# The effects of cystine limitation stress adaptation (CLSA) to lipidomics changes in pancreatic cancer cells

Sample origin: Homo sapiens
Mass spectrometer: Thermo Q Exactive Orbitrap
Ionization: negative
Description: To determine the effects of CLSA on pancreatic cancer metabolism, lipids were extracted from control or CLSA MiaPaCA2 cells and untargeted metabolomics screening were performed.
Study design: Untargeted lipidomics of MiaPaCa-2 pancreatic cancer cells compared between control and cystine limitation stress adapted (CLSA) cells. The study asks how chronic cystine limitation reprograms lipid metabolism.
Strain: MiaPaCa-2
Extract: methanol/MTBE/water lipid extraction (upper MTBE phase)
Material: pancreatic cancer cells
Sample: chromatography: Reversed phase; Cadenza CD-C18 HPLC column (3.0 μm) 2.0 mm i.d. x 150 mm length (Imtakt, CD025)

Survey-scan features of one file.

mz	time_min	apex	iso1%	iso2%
454.194	5.13	8.5e4	-	-
636.391	5.13	7.2e4	-	-
338.110	5.13	7.1e4	-	-
507.245	5.13	7.1e4	-	-
468.173	5.13	7.0e4	-	-
216.014	5.13	6.9e4	-	-
563.236	5.13	6.0e4	-	-
351.222	5.16	1.1e5	-	-
391.002	5.16	6.4e4	-	-
609.280	5.16	6.0e4	-	-
423.008	5.16	5.9e4	-	-
321.211	5.20	3.9e5	23	-
466.281	5.20	1.4e5	-	-
439.263	5.20	1.0e5	-	-
506.289	5.20	8.3e4	-	-
212.980	5.20	6.8e4	-	-
374.292	5.20	6.4e4	-	-
563.273	5.20	5.8e4	-	-
301.218	5.20	5.6e4	-	-
449.255	5.23	1.0e5	-	-
401.107	5.23	8.5e4	-	-
593.282	5.23	7.6e4	-	-
545.224	5.23	6.6e4	-	-
178.844	5.23	6.6e4	-	-
546.282	5.23	6.3e4	-	-
453.198	5.23	6.0e4	-	-
297.135	5.23	5.7e4	-	-
466.331	5.29	9.8e4	-	-
385.112	5.29	7.5e4	-	-
591.267	5.29	7.2e4	-	-
507.208	5.29	6.9e4	-	-
575.272	5.29	5.7e4	-	-
650.406	5.32	3.6e5	-	-
305.023	5.32	9.9e4	-	-
144.068	5.32	7.6e4	-	-
335.227	5.32	6.9e4	-	-
311.223	5.32	6.3e4	-	-
419.033	5.32	6.0e4	-	-
494.225	5.32	5.9e4	-	-
363.130	5.32	5.8e4	-	-
389.247	5.36	1.6e5	-	-
416.266	5.36	1.6e5	-	-
582.285	5.36	9.9e4	-	-
219.103	5.36	7.3e4	-	-
191.947	5.36	7.1e4	-	-
391.244	5.36	6.5e4	-	-
607.298	5.36	6.5e4	-	-
438.162	5.36	5.9e4	-	-
553.362	5.39	1.2e5	-	-
378.919	5.39	7.8e4	-	-
467.264	5.39	5.9e4	-	-
332.922	5.39	5.9e4	-	-
271.228	5.43	6.1e5	20	-
207.932	5.43	1.3e5	-	-
651.410	5.43	1.1e5	-	-
307.096	5.43	6.4e4	-	-
357.119	5.43	6.2e4	-	-
233.931	5.43	6.1e4	-	-
199.135	5.43	5.9e4	-	-
341.005	5.46	9.2e4	-	-
611.295	5.46	7.2e4	-	-
333.019	5.46	5.8e4	-	-
373.113	5.49	9.8e4	-	-
522.308	5.49	8.4e4	-	-
405.018	5.49	7.8e4	-	-
461.166	5.49	7.5e4	-	-
152.036	5.49	7.2e4	-	-
213.016	5.49	7.1e4	-	-
241.033	5.49	6.0e4	-	-
450.162	5.49	5.6e4	-	-
505.318	5.52	8.5e4	-	-
299.260	5.52	8.4e4	-	-
497.225	5.52	6.2e4	-	-
449.240	5.52	6.2e4	-	-
507.245	5.52	5.9e4	-	-
269.140	5.52	5.9e4	-	-
153.093	5.52	5.5e4	-	-
459.312	5.57	5.4e5	32	-
550.351	5.57	1.6e5	32	-
239.202	5.57	6.6e4	-	-
501.197	5.60	6.5e4	-	-
464.178	5.63	9.4e4	-	-
482.188	5.63	7.3e4	-	-
211.062	5.63	5.6e4	-	-
533.223	5.68	8.0e4	-	-
172.099	5.68	6.7e4	-	-
194.083	5.68	6.6e4	-	-
495.245	5.68	6.4e4	-	-
232.091	5.68	6.2e4	-	-
400.287	5.70	1.1e5	-	-
469.318	5.70	9.1e4	-	-
395.248	5.70	6.6e4	-	-
485.001	5.70	6.3e4	-	-
561.257	5.70	6.0e4	-	-
264.934	5.70	5.8e4	-	-
503.175	5.73	9.3e4	-	-
301.166	5.73	6.4e4	-	-
417.140	5.73	6.1e4	-	-
451.219	5.73	5.8e4	-	-
366.141	5.73	5.7e4	-	-
